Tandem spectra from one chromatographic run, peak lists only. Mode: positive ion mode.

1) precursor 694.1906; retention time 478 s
(243.0240 11) (365.1317 10) (367.1653 12) (400.0720 11) (521.1503 11) (557.1611 25) (558.1578 13) (570.6497 11) (589.1917 10) (602.0676 12) (614.1717 13) (616.1747 100) (617.1820 60) (618.1903 17) (627.6684 11) (661.7136 12) (678.1414 16) (692.1321 11)

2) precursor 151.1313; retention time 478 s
(120.0812 11) (122.0965 5) (134.0966 36) (135.1047 100) (136.1079 12) (151.1315 22)

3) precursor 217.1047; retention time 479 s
(110.9740 4) (119.0860 6) (171.0327 6) (174.9900 8) (177.0171 11) (178.0207 12) (179.9644 13) (193.0021 8) (215.0826 9) (215.1177 7) (217.1036 100)

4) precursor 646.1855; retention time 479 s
(203.1746 7) (234.9635 6) (258.1122 6) (315.0180 6) (448.0435 6) (494.2250 6) (552.1563 5) (553.1362 6) (554.1268 6) (602.0969 5) (605.2166 6) (613.2233 5) (614.1650 7) (616.1720 12) (617.1900 6) (625.1730 5) (644.0085 100) (646.1903 15)

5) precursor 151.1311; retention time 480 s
(93.0705 5) (120.0808 9) (134.0970 38) (135.1046 100) (136.1080 11) (151.1301 29)

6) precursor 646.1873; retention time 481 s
(264.1648 6) (437.1907 12) (438.1737 6) (462.1940 9) (469.1211 6) (469.3496 7) (469.9664 6) (475.2837 6) (494.2327 9) (495.2369 9) (525.1379 7) (556.0822 6) (591.1693 7) (613.2643 11) (625.1731 8) (644.0117 100) (644.2077 6) (646.1951 17)

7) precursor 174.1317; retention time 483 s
(118.0610 7) (119.0614 10) (123.1178 11) (131.0067 13) (132.0119 13) (132.0802 12) (132.9570 10) (133.0075 8) (134.0977 12) (137.0149 9) (140.9470 12) (141.0274 11) (143.9565 10) (146.0823 8) (146.9544 11) (146.9954 9) (158.0189 10) (174.1302 100)

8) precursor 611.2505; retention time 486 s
(170.1153 7) (269.1370 7) (294.9427 7) (296.1093 7) (297.1171 6) (343.1392 7) (347.0655 7) (433.1973 7) (476.1772 9) (494.2036 10) (496.1526 15) (497.1377 11) (498.1484 7) (498.1625 10) (555.1678 100) (556.1675 34) (557.1599 87) (611.2443 27)

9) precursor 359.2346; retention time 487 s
(173.9419 12) (184.9920 12) (218.9556 11) (220.9361 10) (285.2955 12) (291.0591 10) (305.6749 13) (320.0646 10) (329.0782 11) (335.1713 11) (337.0796 11) (342.0488 12) (344.0577 10) (346.0725 10) (348.0746 11) (349.0853 11) (357.1957 16) (359.2356 100)

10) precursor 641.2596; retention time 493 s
(182.0449 28) (281.1359 39) (282.0944 33) (295.9792 37) (297.0827 28) (309.1259 100) (310.1229 31) (329.1504 39) (401.1415 35) (418.1532 31) (495.0087 30) (498.1512 29) (520.2695 30) (522.1233 32) (557.1624 28) (597.0098 30) (638.6608 50) (641.2632 43)

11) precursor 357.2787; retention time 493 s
(131.0022 16) (147.1190 17) (149.9856 17) (161.1343 15) (175.1461 25) (181.1331 15) (187.1494 16) (201.1277 16) (201.1684 16) (207.1326 15) (213.1400 15) (221.1462 16) (270.9718 15) (275.1978 15) (309.7070 16) (317.2404 15) (339.2633 17) (357.2776 100)

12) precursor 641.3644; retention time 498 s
(119.0860 8) (199.0250 18) (295.1067 9) (322.9694 8) (352.9519 11) (382.0523 9) (428.8300 8) (430.0177 8) (465.3317 27) (472.2472 9) (487.9318 11) (515.0351 8) (516.9926 8) (529.9925 9) (548.5055 9) (593.6785 10) (638.1650 11) (641.3651 100)

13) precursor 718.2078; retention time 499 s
(184.0743 16) (559.1479 16) (573.1556 23) (614.1501 15) (616.1654 16) (630.1807 16) (631.1690 50) (632.1722 100) (633.1727 32) (634.1763 17) (656.1959 24) (658.1849 77) (659.1876 55) (660.1973 15) (674.1675 29) (685.2675 15) (685.2984 18) (718.2053 57)

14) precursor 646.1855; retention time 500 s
(268.9640 4) (314.9934 5) (469.0997 5) (572.1584 11) (603.1664 11) (615.8976 4) (616.1781 7) (620.1575 5) (631.1664 14) (632.1664 5) (632.2324 5) (641.6365 4) (644.0120 100) (646.1859 26)

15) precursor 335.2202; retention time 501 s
(125.0576 16) (149.0632 18) (149.1361 18) (154.9295 20) (177.0079 18) (189.9948 16) (200.8552 19) (218.9644 16) (244.9966 19) (247.1742 19) (254.1025 16) (259.0179 21) (297.1101 18) (300.0986 19) (316.2061 17) (318.3011 16) (319.1929 16) (335.2182 100)

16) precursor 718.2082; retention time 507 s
(570.1381 8) (572.1397 7) (573.1532 14) (599.1777 16) (600.1716 15) (617.1464 9) (618.1441 7) (625.1499 7) (629.1388 9) (630.1915 9) (631.1585 14) (632.1674 45) (633.1694 15) (634.1710 14) (658.1849 100) (659.1915 37) (660.1936 14) (718.2012 53)

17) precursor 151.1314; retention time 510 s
(120.0799 9) (134.0967 24) (135.1042 100) (136.1093 10) (151.1312 13)

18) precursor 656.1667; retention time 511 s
(557.1628 4) (614.1780 12) (615.1814 5) (616.1747 100) (617.1782 53) (618.1784 9)

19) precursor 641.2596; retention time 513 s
(169.1018 24) (204.0834 27) (224.0947 23) (284.0095 27) (319.9827 25) (357.1406 23) (398.1398 24) (416.1533 22) (458.1705 36) (476.1779 100) (477.1864 38) (512.2341 23) (528.2346 32) (534.1562 31) (609.2380 24) (613.2531 26) (624.7154 23) (641.2629 65)

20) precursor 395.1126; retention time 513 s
(116.0542 17) (174.1099 10) (197.2024 10) (204.0881 100) (204.1204 11) (206.0975 10) (231.0175 11) (240.0688 10) (252.9933 12) (283.0109 10) (298.2775 13) (317.9993 11) (339.0042 12) (339.9943 13) (341.1953 10) (371.8709 11) (393.2192 10) (393.2507 13)

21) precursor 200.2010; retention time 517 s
(108.0439 7) (122.9501 9) (128.1028 7) (128.9497 10) (133.9848 9) (137.0172 7) (140.9612 9) (141.9578 7) (158.0015 9) (160.9545 7) (164.0369 8) (168.0837 11) (173.9603 10) (174.0916 9) (181.9863 7) (185.1000 8) (198.1282 11) (200.2004 100)

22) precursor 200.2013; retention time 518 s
(105.0060 12) (117.9897 7) (128.9466 9) (130.1222 8) (141.1385 8) (147.0751 8) (149.0609 10) (152.9739 7) (155.0708 9) (158.0040 9) (158.9560 8) (164.0675 10) (166.9735 11) (167.9909 8) (168.9673 9) (177.0854 11) (186.0869 20) (200.2020 100)

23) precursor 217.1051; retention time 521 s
(91.0540 15) (98.9809 12) (149.0122 11) (155.9717 9) (160.0972 16) (169.1044 12) (171.0354 11) (174.9855 9) (177.0079 23) (178.1164 13) (181.1465 13) (182.1201 13) (185.0485 10) (187.1254 14) (189.0797 11) (196.1224 9) (198.1734 9) (217.1039 100)

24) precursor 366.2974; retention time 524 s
(116.0499 9) (171.1187 9) (184.0750 9) (238.9677 12) (240.9963 10) (251.8646 8) (264.2425 10) (277.2187 8) (283.9492 11) (299.0618 10) (302.0393 10) (305.2367 9) (326.2144 8) (327.2288 9) (330.6940 9) (343.2609 8) (364.2751 10) (366.2977 100)

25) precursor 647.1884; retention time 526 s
(135.0049 13) (146.0967 17) (211.0564 13) (265.9403 14) (277.0364 14) (408.3023 13) (428.0926 14) (470.3375 14) (555.1464 23) (557.1152 13) (603.1658 16) (609.0073 14) (616.1825 17) (631.1360 21) (632.1595 17) (643.6646 17) (644.0137 100) (645.0143 50)

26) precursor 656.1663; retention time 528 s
(313.1735 4) (444.4618 5) (473.5110 5) (488.5696 5) (547.5087 5) (557.1633 27) (558.1666 13) (567.5593 5) (613.1843 5) (614.1757 8) (615.1841 9) (616.1746 100) (617.1776 41) (618.1823 12) (618.2276 6) (619.1803 6) (634.1871 5) (638.1689 5)

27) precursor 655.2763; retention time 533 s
(123.0781 6) (239.0877 6) (278.1673 7) (341.2066 7) (343.2241 6) (411.4412 6) (436.0852 7) (450.1737 7) (517.2509 9) (527.9239 6) (557.1617 36) (614.1770 9) (615.1799 8) (616.1765 100) (616.3019 6) (617.1772 48) (618.1811 11) (623.1052 6)

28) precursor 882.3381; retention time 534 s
(210.0083 13) (435.2420 15) (446.8568 12) (466.1606 14) (474.2087 14) (545.1087 12) (555.9982 14) (595.3337 13) (614.1860 18) (616.1719 100) (617.1747 28) (618.1746 21) (630.9842 12) (645.9899 12) (652.0842 16) (662.1086 14) (678.4727 15) (794.4636 14)

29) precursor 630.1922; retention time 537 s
(354.1270 3) (447.9764 3) (487.1938 3) (498.1484 12) (499.1597 11) (533.4621 3) (555.1643 3) (557.1631 35) (558.1642 22) (569.1844 4) (571.1757 43) (572.1813 13) (573.1846 3) (583.1595 2) (615.1689 3) (616.1758 4) (628.1924 9) (630.1913 100)

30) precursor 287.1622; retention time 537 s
(154.9618 12) (173.1501 9) (181.1010 13) (185.0957 18) (185.1325 9) (193.9961 10) (196.0026 12) (198.9135 9) (212.0045 13) (215.1996 11) (222.9123 15) (222.9909 9) (241.0396 13) (254.9758 10) (271.2438 10) (285.1914 11) (285.2784 21) (287.1614 100)

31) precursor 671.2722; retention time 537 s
(297.1211 10) (465.1875 16) (466.1931 14) (480.2115 50) (481.2156 32) (557.1603 17) (558.1650 17) (571.1778 17) (616.1744 11) (621.2251 10) (628.1984 16) (630.1896 100) (631.1971 60) (632.2011 19) (653.2590 44) (654.2609 16) (655.2534 9) (671.2723 11)

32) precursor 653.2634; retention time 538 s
(177.0503 11) (200.9794 11) (213.0968 12) (301.0855 12) (372.1398 12) (404.1549 13) (430.1544 13) (452.0674 12) (457.2104 12) (489.4939 13) (495.6643 12) (555.1537 11) (557.1638 35) (560.9976 12) (592.3024 12) (614.1761 26) (616.0806 12) (616.1733 100)

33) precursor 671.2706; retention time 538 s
(284.1169 8) (297.1286 4) (465.1800 14) (480.2137 9) (481.2159 4) (482.2164 4) (557.1649 11) (558.1665 8) (571.1795 9) (572.1815 9) (621.2298 5) (628.1901 9) (630.1913 100) (631.1947 44) (632.1960 8) (653.2598 10) (654.2587 12) (671.2690 5)

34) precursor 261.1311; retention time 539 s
(112.9896 11) (126.1372 8) (143.0007 15) (152.0277 10) (168.9751 11) (175.0329 14) (177.0027 9) (178.9488 10) (192.9774 18) (195.0981 7) (202.1265 12) (213.0126 12) (222.1922 24) (224.9955 12) (239.0447 14) (245.0015 18) (261.1310 100)

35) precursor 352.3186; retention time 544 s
(99.9913 8) (121.0596 8) (121.1012 9) (165.0503 10) (183.1474 8) (184.0724 19) (203.1775 8) (234.0066 9) (266.9636 9) (269.0129 10) (309.2028 7) (313.1850 8) (327.0379 8) (332.1286 8) (333.1454 10) (335.3025 9) (336.3200 10) (352.3164 100)

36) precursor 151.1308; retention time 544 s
(120.0797 9) (134.0964 33) (135.1040 100) (136.1072 12) (151.1305 27)

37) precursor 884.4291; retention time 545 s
(199.1271 11) (263.0242 10) (367.9781 11) (408.9299 9) (535.0628 10) (616.1674 13) (617.1726 13) (622.0422 9) (628.2123 11) (630.1898 100) (631.1954 49) (631.2888 10) (641.0671 9) (756.4315 9) (796.1244 11) (807.5474 11) (882.4332 10) (884.4232 10)

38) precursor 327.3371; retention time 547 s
(106.0929 36) (168.9802 28) (174.9776 30) (194.0515 31) (221.0337 30) (239.0322 23) (240.8819 25) (282.2740 76) (283.2859 38) (285.2784 57) (286.2813 27) (288.1296 28) (303.2303 23) (304.0869 28) (312.3203 56) (325.2059 25) (325.3091 37) (327.3353 100)

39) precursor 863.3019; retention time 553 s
(135.0036 12) (184.0751 11) (242.2850 58) (243.2871 18) (338.2644 10) (391.2956 9) (422.8831 8) (558.0315 11) (616.1675 10) (622.0296 100) (623.0302 25) (624.0209 17) (630.1860 18) (631.2058 9) (687.2141 9) (722.4048 9) (759.3953 15) (783.2779 9)

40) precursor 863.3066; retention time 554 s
(135.0049 12) (242.2843 100) (270.9782 14) (293.2054 13) (301.9112 12) (305.9881 13) (351.9729 13) (414.8712 15) (496.1117 12) (539.9937 14) (540.0258 22) (558.7698 12) (620.9257 12) (622.0262 97) (623.0326 18) (644.0129 12) (669.0136 12) (825.3973 12)

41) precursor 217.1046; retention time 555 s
(131.0011 11) (134.9494 7) (137.0638 9) (137.9717 9) (138.9975 11) (151.9786 8) (174.9881 9) (178.0898 10) (180.9001 6) (184.0077 13) (185.1433 5) (205.8785 6) (215.1265 11) (217.1038 100)

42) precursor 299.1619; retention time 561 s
(117.0942 11) (131.0865 8) (163.1492 9) (199.1467 8) (216.9606 9) (223.2048 7) (231.1082 10) (239.9901 8) (240.1042 8) (248.0040 10) (248.2486 10) (252.0920 8) (257.1029 8) (257.2497 14) (258.2744 10) (265.2547 9) (281.1258 9) (299.1598 100)

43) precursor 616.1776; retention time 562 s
(288.1804 3) (498.1470 7) (499.1495 3) (510.1151 3) (521.9325 2) (555.1627 6) (556.1660 2) (557.1633 56) (558.1653 31) (559.1653 4) (614.1798 3) (616.1766 100)

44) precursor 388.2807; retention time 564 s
(165.9772 10) (183.0990 10) (192.9635 10) (220.8917 10) (233.0426 11) (234.8842 9) (243.0707 12) (257.9716 11) (276.0701 10) (298.9585 9) (307.0823 13) (308.0840 10) (317.0950 10) (323.1772 12) (329.2407 12) (363.1988 12) (380.9328 11) (388.2835 100)

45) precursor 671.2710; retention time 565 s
(216.0967 14) (247.9853 12) (397.2933 20) (480.2118 23) (488.1956 12) (557.1539 22) (558.1566 17) (559.6453 12) (571.1782 21) (572.1864 18) (621.2269 16) (628.1952 14) (630.1888 100) (631.1960 49) (648.1916 13) (653.2522 16) (654.3472 12) (669.4151 78)

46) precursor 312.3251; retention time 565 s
(171.1395 12) (175.9846 15) (201.0498 12) (209.0489 11) (210.1062 14) (211.0101 13) (237.0487 9) (246.9959 8) (249.1525 31) (254.0835 17) (256.0095 14) (258.9283 12) (270.0748 14) (271.2568 11) (279.1705 15) (280.0190 9) (310.3202 12) (312.3267 100)

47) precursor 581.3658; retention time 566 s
(125.0599 8) (158.9685 6) (284.9729 6) (286.9922 10) (299.9159 7) (301.0992 7) (310.2115 7) (311.1952 9) (312.3250 7) (329.1251 7) (331.9509 7) (376.9348 11) (384.9832 7) (468.3370 8) (493.2391 7) (548.3937 7) (579.3448 11) (581.3639 100)

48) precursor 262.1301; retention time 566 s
(116.0532 10) (118.0458 6) (130.9316 7) (131.0045 8) (155.0163 7) (172.1154 100) (173.1177 21) (174.1091 7) (177.0079 9) (201.1119 7) (206.0470 7) (221.0396 9) (222.1862 13) (234.9910 9) (238.9388 8) (240.0240 7) (260.2847 6) (262.1286 54)

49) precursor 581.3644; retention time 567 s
(163.1103 11) (247.0960 11) (254.1470 9) (296.8735 10) (309.1895 18) (331.1718 9) (366.8947 10) (456.2278 10) (469.2479 9) (481.1112 9) (490.5422 10) (493.8139 10) (504.6638 10) (510.6859 11) (541.7911 10) (542.6763 10) (544.8157 10) (581.3619 100)

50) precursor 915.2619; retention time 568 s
(267.1199 6) (294.2404 100) (295.2420 23) (296.2430 6) (362.9373 5) (474.9326 8) (499.1442 8) (566.8152 7) (603.9838 7) (616.1733 8) (644.0067 22) (733.9084 6) (740.9828 7) (815.8997 7) (816.5877 7) (828.4024 7) (854.0477 6) (894.1142 6)

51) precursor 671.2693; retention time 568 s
(160.0418 18) (296.9078 16) (297.1136 17) (374.1870 21) (405.1598 24) (420.1865 23) (434.2081 19) (436.1142 16) (499.1487 19) (616.1721 19) (625.6960 18) (628.1792 24) (630.1909 100) (631.1975 35) (632.1815 17) (653.2598 38) (656.1406 17) (671.2739 21)

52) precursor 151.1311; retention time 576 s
(120.0808 8) (134.0966 34) (135.1041 100) (136.1082 11) (151.1310 34)

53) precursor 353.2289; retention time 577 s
(102.0905 15) (118.0826 13) (147.1160 12) (178.8715 14) (200.9398 14) (227.0988 14) (238.2236 13) (254.9661 16) (268.9313 14) (270.9749 15) (288.0924 17) (294.1843 17) (336.2929 14) (336.3260 53) (337.3307 27) (351.2079 16) (351.2470 22) (353.2298 100)

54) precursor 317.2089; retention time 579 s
(105.0293 9) (116.0520 10) (119.0838 9) (121.0990 9) (141.0179 9) (143.0910 10) (153.1289 9) (156.0263 8) (185.1297 10) (196.1211 13) (202.1462 8) (209.1237 9) (224.0768 10) (263.2404 9) (278.9477 8) (297.2781 8) (310.9796 8) (317.2072 100)

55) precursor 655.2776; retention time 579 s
(187.1035 17) (199.1214 14) (355.1737 21) (355.2163 17) (365.1365 23) (404.1947 15) (444.1849 18) (448.9497 14) (464.2091 14) (483.1211 14) (557.1556 32) (570.9731 14) (608.6683 19) (614.8755 14) (616.1731 100) (617.1777 38) (634.6834 14) (653.3013 19)

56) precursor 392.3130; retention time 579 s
(128.9872 11) (174.0232 12) (230.0233 11) (241.0611 25) (249.0739 11) (282.0909 11) (317.2012 12) (335.1676 16) (345.0107 15) (349.0021 12) (349.1807 11) (351.1757 12) (352.1708 13) (371.2609 11) (373.2691 12) (381.2824 12) (390.3081 12) (392.3100 100)

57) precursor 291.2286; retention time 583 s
(134.9934 10) (136.9637 15) (140.9187 11) (145.0211 11) (191.9061 15) (220.9391 10) (225.1059 12) (229.1972 11) (233.0973 11) (246.0367 12) (253.1613 11) (256.0988 11) (262.1471 11) (265.9924 13) (268.1259 12) (289.1575 10) (289.1880 11) (291.2281 100)

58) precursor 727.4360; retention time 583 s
(133.0810 19) (201.1684 17) (365.1559 21) (367.1465 20) (381.9552 26) (388.2877 22) (554.4645 17) (598.0071 18) (609.3317 17) (622.7275 21) (623.2342 22) (623.9548 18) (664.8766 18) (666.4872 17) (682.7819 19) (684.9730 17) (725.6611 18) (727.4282 100)

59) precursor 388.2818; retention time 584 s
(193.0022 5) (239.9778 6) (247.0648 7) (251.0567 6) (289.1372 6) (299.0446 6) (317.0951 17) (322.9802 6) (332.0743 5) (344.0356 5) (357.9950 7) (360.2881 5) (365.1320 7) (370.8815 6) (372.2971 5) (386.3116 5) (386.3747 6) (388.2825 100)

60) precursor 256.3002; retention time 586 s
(97.0657 8) (98.0998 11) (104.9815 8) (131.0819 11) (156.0115 9) (158.9309 7) (159.9763 7) (166.9786 8) (197.0935 7) (203.9328 8) (204.9316 10) (208.1090 8) (212.2116 11) (213.1229 9) (217.0896 10) (221.0337 10) (235.1558 11) (256.2994 100)

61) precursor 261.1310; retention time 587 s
(99.9973 10) (116.9779 6) (138.9670 8) (165.9849 9) (172.0415 8) (172.1118 9) (175.1619 11) (181.0179 8) (189.8659 6) (190.9644 7) (217.0925 11) (222.1894 7) (225.0969 7) (243.1638 6) (248.1640 7) (255.8917 9) (259.2799 6) (261.1301 100)

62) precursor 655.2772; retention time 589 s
(204.0863 10) (269.9113 9) (285.0704 11) (327.2072 10) (339.1619 12) (355.1576 9) (493.4867 11) (519.8838 10) (557.1614 20) (558.1652 17) (558.2104 11) (614.1776 22) (615.1799 18) (616.1756 100) (617.1761 28) (625.2629 10) (635.1801 10) (637.1679 10)

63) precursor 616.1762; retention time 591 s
(214.0421 4) (345.9394 6) (362.9221 4) (415.3257 5) (424.9649 4) (467.0633 4) (476.0045 4) (498.1439 15) (517.6537 4) (544.1407 4) (555.1633 5) (557.1617 88) (558.1646 29) (559.1678 8) (614.1772 5) (614.3085 4) (616.1748 100)

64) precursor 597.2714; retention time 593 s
(250.1116 7) (251.1134 12) (265.1285 6) (354.1665 7) (388.1598 7) (416.1951 7) (431.2040 6) (448.2056 8) (465.2299 11) (478.2083 6) (507.2038 7) (509.2227 9) (522.2233 6) (538.2601 7) (567.2166 15) (582.2448 8) (595.3845 7) (597.2690 100)

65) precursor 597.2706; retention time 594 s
(251.1200 10) (402.1837 7) (415.1808 6) (416.1899 7) (417.2069 8) (418.2008 7) (448.1986 7) (450.2154 6) (490.2137 6) (493.2178 6) (506.1996 7) (509.2201 9) (538.2526 8) (539.2416 7) (568.2279 11) (582.2470 7) (595.3879 12) (597.2674 100)

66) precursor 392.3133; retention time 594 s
(100.9668 9) (149.0309 11) (157.1395 13) (167.0275 10) (184.0697 9) (230.1743 11) (249.0834 14) (301.1330 13) (302.1430 10) (336.9809 11) (337.0723 11) (340.0384 11) (354.2505 13) (360.0009 10) (371.2725 11) (372.2855 24) (390.2957 10) (392.3145 100)

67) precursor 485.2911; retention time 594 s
(177.1111 9) (179.0578 10) (224.8999 9) (247.9069 14) (250.2469 9) (307.0753 14) (333.2176 11) (334.0682 13) (342.3126 28) (362.9864 12) (383.1479 12) (384.7567 9) (413.1786 9) (424.1856 14) (442.1947 14) (450.1988 11) (482.2686 15) (485.2909 100)

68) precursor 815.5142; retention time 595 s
(172.1120 12) (184.0742 77) (185.0771 12) (308.9649 14) (321.1158 13) (353.2810 12) (355.0600 16) (518.7544 14) (545.1083 13) (577.2869 12) (602.1655 13) (616.1676 12) (617.1923 13) (750.0409 14) (750.6133 13) (768.5323 12) (813.6794 39) (815.5109 100)

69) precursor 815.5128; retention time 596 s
(104.1065 9) (125.0023 9) (184.0719 100) (264.2716 10) (311.1482 12) (321.1551 9) (383.8673 11) (478.8484 10) (496.0100 12) (616.1773 14) (616.7624 10) (620.1576 9) (662.4156 11) (684.9729 10) (725.5914 10) (813.6826 10) (813.7448 11) (815.5109 76)

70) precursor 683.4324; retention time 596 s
(231.1234 9) (353.2663 38) (370.8394 12) (385.1356 12) (438.0697 10) (518.2379 10) (521.1343 14) (521.2051 9) (540.0092 9) (548.0723 13) (550.1663 9) (554.1693 12) (613.1547 11) (638.1580 13) (644.0386 11) (655.3048 11) (656.1703 18) (683.4339 100)

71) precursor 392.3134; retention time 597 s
(113.9839 8) (124.0094 7) (131.0820 8) (169.0708 10) (223.1039 8) (241.0643 9) (247.0586 8) (270.2090 8) (286.9755 7) (295.9313 7) (344.9000 9) (369.0212 8) (370.7513 7) (371.9594 7) (372.2725 8) (373.9618 7) (390.2983 8) (392.3116 100)

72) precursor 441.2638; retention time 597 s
(139.0703 9) (166.0952 10) (174.8987 7) (196.9566 11) (209.1238 8) (231.1779 9) (284.2914 7) (310.3238 7) (310.8709 9) (313.9171 8) (353.9747 10) (400.7294 10) (414.9323 7) (418.3283 7) (420.2967 9) (428.1916 9) (432.8205 8) (441.2617 100)

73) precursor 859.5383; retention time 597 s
(241.0674 11) (301.1442 10) (326.2180 12) (329.1649 12) (353.2923 12) (406.9203 10) (447.3153 13) (517.9299 11) (545.8661 12) (553.4388 12) (637.3740 12) (645.0289 15) (668.1495 12) (672.7925 11) (737.8928 11) (744.9048 17) (768.5270 11) (859.5289 100)

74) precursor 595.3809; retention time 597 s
(143.0601 10) (187.1553 10) (197.1410 11) (222.1091 10) (230.1201 9) (250.9117 9) (251.1135 9) (259.1013 10) (316.2203 12) (317.1057 9) (355.1750 9) (357.2009 12) (438.9908 9) (453.3928 9) (470.1306 10) (516.7123 9) (524.1718 9) (595.3774 100)

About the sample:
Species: Lactobacillus fermentum
Mass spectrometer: maXis
Sample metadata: material: biofilm extract
Data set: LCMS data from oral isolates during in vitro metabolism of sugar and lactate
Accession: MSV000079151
